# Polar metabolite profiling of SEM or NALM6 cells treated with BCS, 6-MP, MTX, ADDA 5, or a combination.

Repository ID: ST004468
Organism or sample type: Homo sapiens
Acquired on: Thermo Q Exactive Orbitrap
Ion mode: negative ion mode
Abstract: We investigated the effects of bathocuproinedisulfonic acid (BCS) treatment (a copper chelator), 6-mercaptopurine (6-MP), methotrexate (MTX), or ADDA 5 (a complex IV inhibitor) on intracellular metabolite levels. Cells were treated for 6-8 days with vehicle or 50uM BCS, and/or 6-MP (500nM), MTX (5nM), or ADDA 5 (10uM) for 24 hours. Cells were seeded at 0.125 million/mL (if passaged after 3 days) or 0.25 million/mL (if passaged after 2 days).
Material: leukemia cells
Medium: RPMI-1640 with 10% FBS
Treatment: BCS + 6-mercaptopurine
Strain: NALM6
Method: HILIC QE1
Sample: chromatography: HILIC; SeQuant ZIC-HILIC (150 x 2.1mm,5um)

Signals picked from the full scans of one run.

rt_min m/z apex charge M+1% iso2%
9.41 415.037 4.4e6 1 14 -
9.41 426.955 3.1e6 - - -
9.41 302.052 2.7e6 - - -
9.41 345.058 1.3e6 - - -
9.41 382.966 1.2e6 - - -
9.41 335.017 9.7e5 - - -
9.41 379.033 8.5e5 1 2 -
9.41 335.074 8.4e5 - - -
9.41 85.004 8.3e5 - - -
9.41 438.983 8.2e5 1 3 -
9.41 183.971 7.0e5 - - -
9.41 229.012 6.5e5 - - -
9.41 602.988 6.4e5 - - -
9.41 409.033 5.9e5 - - -
9.41 261.110 5.7e5 - - -
9.41 520.005 5.6e5 1 5 -
9.41 118.051 5.5e5 - - -
9.41 185.009 5.4e5 - - -
9.41 233.011 5.2e5 - - -
9.41 293.176 5.2e5 1 24 -
9.41 229.083 5.1e5 - - -
9.41 350.976 5.0e5 - - -
9.41 363.069 4.7e5 - - -
9.41 276.988 4.6e5 - - -
9.41 396.971 4.6e5 - - -
9.41 260.041 4.6e5 - - -
9.46 96.970 6.2e6 - - -
9.46 88.988 2.4e6 - - -
9.49 78.959 1.1e6 - - -
9.49 83.025 5.7e5 - - -
9.54 368.009 6.5e6 1 13 -
9.54 306.986 6.1e6 1 13 9
9.54 426.955 5.8e6 1 16 -
9.54 277.944 4.7e6 - - -
9.54 302.052 4.3e6 1 11 -
9.54 257.982 4.2e6 1 13 21
9.54 391.034 3.4e6 1 13 4
9.54 422.027 3.3e6 - - -
9.54 406.032 3.0e6 - - -
9.54 333.060 2.1e6 1 12 -
